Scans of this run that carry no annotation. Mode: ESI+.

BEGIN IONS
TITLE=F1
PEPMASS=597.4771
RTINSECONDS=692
595.4338 999
226.9511 183
362.9277 127
283.2627 99
158.9622 92
430.9153 91
341.3554 88
362.9636 73
294.9374 67
595.6571 59
340.3610 55
379.9094 55
245.1485 54
168.8951 53
594.5239 53
595.3537 53
290.9653 52
315.2193 50
327.8995 50
145.0985 49
341.2087 48
533.4400 48
END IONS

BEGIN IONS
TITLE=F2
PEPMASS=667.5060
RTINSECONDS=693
226.9507 999
362.9218 827
158.9662 532
313.2789 335
359.2237 279
415.2470 242
531.3564 239
385.2388 205
430.9111 205
510.5563 189
234.1161 180
283.2618 166
294.9371 160
319.1894 160
665.4691 158
311.2905 155
369.2388 152
375.0795 152
384.0521 149
431.9280 149
229.1544 146
387.1906 146
END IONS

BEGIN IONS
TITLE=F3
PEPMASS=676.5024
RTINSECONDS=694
673.4941 999
226.9472 465
419.2506 401
672.4831 389
549.4092 331
548.3507 325
522.8207 314
323.2532 308
417.2231 302
219.0756 296
365.2203 296
565.5984 296
674.5285 296
221.1071 285
301.1781 279
420.2306 279
177.1310 267
395.1628 267
640.4490 267
362.9327 261
268.8368 256
405.2887 256
END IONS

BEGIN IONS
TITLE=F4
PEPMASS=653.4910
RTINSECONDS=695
226.9486 999
430.9147 393
651.4640 373
379.9181 369
263.1237 268
181.0891 253
279.0848 233
651.9130 229
637.4149 225
447.9214 222
616.8455 222
472.9019 218
651.1509 214
372.1712 210
465.3708 210
400.3028 206
613.3950 206
141.0918 202
339.1898 202
385.1769 198
235.1374 194
313.2723 194
END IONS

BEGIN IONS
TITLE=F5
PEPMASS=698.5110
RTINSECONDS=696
226.9506 999
430.9143 540
158.9617 243
359.2154 218
566.8862 152
227.9541 129
498.8888 127
439.2935 113
503.2913 113
659.5032 109
205.0861 101
419.1925 101
623.9292 99
275.1320 95
683.7744 93
567.2603 89
695.4803 89
159.9634 87
325.1772 87
475.3849 87
447.2721 85
385.8918 83
END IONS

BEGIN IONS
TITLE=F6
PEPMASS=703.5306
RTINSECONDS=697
430.9153 999
226.9510 830
158.9629 410
701.5412 322
566.8993 285
362.9253 278
701.4320 186
498.8920 180
447.2681 178
431.9205 164
617.4422 147
373.2307 141
634.8717 141
685.5045 137
686.5020 129
120.0991 123
494.5655 113
398.2426 111
282.3227 109
600.8796 109
294.9359 107
700.5884 106
END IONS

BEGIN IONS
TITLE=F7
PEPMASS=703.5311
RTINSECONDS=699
430.9143 999
226.9505 630
362.9240 392
498.9005 341
158.9637 270
566.8895 230
391.2481 194
373.2336 168
447.2724 156
431.9185 147
685.5024 122
432.9141 113
701.4999 96
570.3797 89
361.1948 85
363.9294 80
448.2679 78
429.2585 75
136.1361 74
599.8122 74
686.5103 71
190.9064 68
END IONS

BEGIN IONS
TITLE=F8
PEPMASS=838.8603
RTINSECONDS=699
226.9498 999
566.8841 307
702.8645 215
634.8734 166
703.5175 159
158.9635 150
362.9273 143
430.9146 139
227.9604 125
703.8554 124
836.7072 113
704.5155 105
567.9026 93
251.1594 84
113.0980 81
224.1540 81
431.9125 81
837.3233 81
293.2076 80
478.3149 80
587.4562 78
512.2933 75
END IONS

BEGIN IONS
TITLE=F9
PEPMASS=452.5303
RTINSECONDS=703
449.3657 999
450.2499 673
214.2537 642
450.7439 610
449.2706 600
230.2441 579
385.2909 568
201.0422 558
215.2570 547
162.9455 516
259.0304 516
249.1576 505
294.9418 505
320.0374 505
230.8848 494
177.9639 473
187.0325 473
308.8288 473
226.9539 452
304.7744 452
228.2672 442
450.4963 442
END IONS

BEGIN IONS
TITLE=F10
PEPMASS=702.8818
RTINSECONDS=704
226.9494 999
430.9162 832
158.9622 334
498.9008 313
362.9229 267
566.8879 211
373.2442 158
700.5206 150
399.2488 137
551.6839 128
294.9373 116
400.2675 111
313.2776 107
308.1925 102
428.9233 97
698.9838 97
293.1670 95
331.1812 91
90.9713 88
360.2473 88
421.2170 88
228.9517 86
END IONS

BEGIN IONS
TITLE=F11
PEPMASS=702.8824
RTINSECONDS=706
226.9521 999
430.9123 802
158.9633 471
362.9249 400
498.8976 237
566.8860 166
294.9323 142
391.2406 136
700.4856 135
634.8665 129
385.1924 126
268.9768 122
229.1396 110
223.1268 99
255.1143 99
479.2595 99
535.3986 97
156.9919 96
433.0006 96
193.0849 94
213.0894 94
361.2484 94
END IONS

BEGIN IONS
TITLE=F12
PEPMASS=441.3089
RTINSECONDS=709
438.5028 999
439.5076 752
203.0679 100
406.2147 98
315.1532 96
437.9940 96
268.2989 92
177.0623 90
438.4315 88
371.1665 80
226.9550 76
436.0675 74
243.2831 72
END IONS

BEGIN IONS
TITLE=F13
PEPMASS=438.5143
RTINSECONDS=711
371.1570 999
242.2864 588
295.1112 551
227.1458 504
226.2525 485
373.1732 467
218.9186 429
379.9088 429
322.8619 420
215.2588 411
436.1925 383
253.8721 373
385.8478 373
END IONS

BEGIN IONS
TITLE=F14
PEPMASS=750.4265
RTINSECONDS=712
709.3771 999
710.3780 574
711.3765 448
226.9502 226
712.3796 187
747.8459 116
746.8484 99
362.9272 98
158.9602 96
713.3853 86
695.3663 83
494.5600 65
653.3081 62
174.9306 59
496.5658 57
549.4210 55
615.0751 55
702.8389 53
681.4481 52
405.1824 51
639.7415 51
348.2659 50
END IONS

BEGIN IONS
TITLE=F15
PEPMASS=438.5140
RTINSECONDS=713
372.1684 999
371.1518 855
270.9841 776
254.8752 670
306.1992 644
158.9677 578
315.1481 578
226.9539 566
271.1086 566
308.3378 552
242.2400 526
301.1769 526
367.2071 526
436.4562 526
215.2559 513
415.2683 500
184.8820 486
360.3287 486
END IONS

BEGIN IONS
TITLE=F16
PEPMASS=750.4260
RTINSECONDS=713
709.3791 999
711.3799 608
710.3816 477
712.3792 361
747.8407 156
746.8426 116
713.3749 66
694.3454 58
736.2731 57
632.4328 55
747.5353 54
226.9480 51
243.9479 46
264.1732 43
442.2048 43
637.2772 42
331.1434 42
707.9493 40
END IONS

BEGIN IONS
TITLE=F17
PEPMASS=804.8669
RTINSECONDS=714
226.9500 999
498.8965 407
634.8673 343
430.9149 263
362.9273 248
566.8930 203
294.9437 184
227.9562 168
801.5367 112
709.3767 108
372.2292 105
561.4684 103
146.1171 101
548.3689 99
692.8605 99
447.9058 95
517.5273 95
502.9389 91
253.1345 89
569.4194 89
802.7125 89
251.1561 87
END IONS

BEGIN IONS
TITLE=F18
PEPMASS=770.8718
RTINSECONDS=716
226.9517 999
498.8997 768
430.9130 746
362.9250 330
634.8722 306
158.9604 221
566.8957 206
702.8754 175
473.0770 166
431.9191 141
499.9413 102
568.8909 97
161.1343 95
346.1618 95
499.8986 95
500.9227 93
631.4415 90
728.0007 90
159.9717 87
515.3040 87
145.1041 85
430.9836 85
END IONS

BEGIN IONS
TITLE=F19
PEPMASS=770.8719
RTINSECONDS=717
226.9509 999
362.9247 401
498.8985 364
566.8947 336
430.9122 238
417.0068 198
634.8721 186
158.9632 174
499.8981 165
473.0749 129
474.0790 106
499.9622 91
291.1970 90
459.2706 83
401.2191 77
635.4070 77
767.7232 77
500.8972 76
667.3972 73
767.4695 71
230.9270 70
703.5127 70
END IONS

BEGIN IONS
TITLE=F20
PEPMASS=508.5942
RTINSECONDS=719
441.2890 999
256.2974 833
506.5562 833
505.5170 761
270.3139 666
478.0571 630
464.5461 607
260.8908 595
284.3257 595
492.5522 595
279.1642 559
372.9971 559
371.1543 523
467.4591 523
226.9531 512
348.8574 512
241.1821 500
283.3265 500
442.3024 500
203.0389 488
252.8777 452
256.2597 452
END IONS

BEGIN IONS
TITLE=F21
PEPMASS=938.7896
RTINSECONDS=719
226.9509 999
522.6022 230
362.9232 176
494.5670 172
935.6556 139
430.9238 130
523.5874 130
776.7977 126
558.3311 114
441.2853 110
243.9158 108
319.1042 105
601.2936 105
541.2326 103
594.2863 101
512.2787 99
871.7988 99
249.1474 97
780.7413 97
659.3168 95
675.3323 95
394.7941 93
END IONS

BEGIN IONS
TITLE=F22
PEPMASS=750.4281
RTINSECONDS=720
709.3851 999
710.3875 453
711.3841 433
712.3873 173
693.3542 44
713.3868 41
END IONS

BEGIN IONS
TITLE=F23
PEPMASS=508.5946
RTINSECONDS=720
254.2833 999
506.5694 954
140.9625 831
327.2603 662
441.2951 651
284.3114 640
356.8377 584
505.5289 539
270.3171 527
506.4691 527
176.1529 505
477.3466 505
257.2659 471
294.3379 460
441.3673 460
462.7061 449
218.9203 427
439.1440 427
442.2946 427
499.4790 427
441.1583 404
465.7680 404
END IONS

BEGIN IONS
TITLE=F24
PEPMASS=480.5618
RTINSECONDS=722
441.3018 999
478.5348 343
403.3956 331
301.2129 319
307.1836 319
442.3368 301
134.9995 294
254.2826 276
256.2973 276
284.2931 276
413.2692 270
329.2463 264
464.3332 257
212.2366 239
158.9735 215
477.2801 215
END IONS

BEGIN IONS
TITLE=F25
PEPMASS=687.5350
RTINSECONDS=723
685.4321 999
375.2508 992
431.2773 606
376.2510 455
313.2693 326
432.2810 326
226.9552 257
236.1274 211
393.2337 204
149.1203 198
682.8376 185
430.9054 178
409.1754 175
547.4226 175
147.0519 171
366.1978 171
405.2634 171
448.0172 171
160.9693 168
684.4631 168
301.2190 162
498.9026 155
END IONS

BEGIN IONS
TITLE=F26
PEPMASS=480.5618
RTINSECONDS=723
315.1452 999
309.2093 903
478.4752 903
442.2929 838
255.2762 822
242.2777 806
282.2756 790
301.2120 790
441.3018 774
228.2245 725
434.4303 693
477.4700 693
478.3141 693
431.3246 677
441.2820 677
477.3767 645
326.9489 596
END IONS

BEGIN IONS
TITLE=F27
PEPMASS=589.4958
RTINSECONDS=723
587.5465 999
184.8855 991
587.4066 828
226.9574 764
587.4579 625
182.8986 552
456.8354 504
173.0827 495
360.9833 439
364.3036 430
575.5621 430
556.3297 398
162.9399 382
386.9750 366
166.1155 357
587.3528 341
494.5509 333
158.9602 325
388.8543 325
389.8585 325
575.1897 317
307.1722 309
END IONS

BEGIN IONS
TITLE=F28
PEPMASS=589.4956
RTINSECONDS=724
587.4157 999
456.8428 952
587.5474 926
226.9496 892
184.8934 684
587.4745 584
494.5530 389
586.5529 382
586.4095 329
587.3621 329
235.1256 322
284.9171 315
318.9553 315
90.9749 308
139.1130 308
437.1981 302
172.8264 295
317.8969 295
388.8550 282
586.5204 282
362.9301 275
248.1372 268
END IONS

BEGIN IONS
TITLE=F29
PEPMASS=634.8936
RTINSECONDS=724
158.9638 999
226.9501 879
362.9252 877
430.9133 797
498.9050 160
363.9280 156
294.9401 139
243.0821 135
431.9142 126
244.0812 107
227.9542 105
503.4033 101
184.8961 99
207.1035 99
632.7102 99
240.2654 97
558.5812 97
569.3746 97
308.3353 95
633.3362 93
118.1333 88
481.5194 88
END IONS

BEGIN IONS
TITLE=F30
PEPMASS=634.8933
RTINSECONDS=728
226.9491 999
362.9244 582
158.9629 376
430.9119 265
432.9088 96
498.8981 92
294.9330 88
144.9375 71
569.3757 69
268.3005 59
309.2083 58
364.9294 58
575.4360 58
361.9357 56
365.1537 56
284.2610 55
194.1309 50
237.2075 50
283.2720 50
162.0134 49
433.3219 49
482.5266 48
END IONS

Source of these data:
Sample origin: Cyanobacteria
Mass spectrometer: maXis
Preparation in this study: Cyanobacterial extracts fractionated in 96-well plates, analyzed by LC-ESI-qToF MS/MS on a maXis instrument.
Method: LC-ESI-qToF MS/MS, maXis
Title: Cyanobacteria
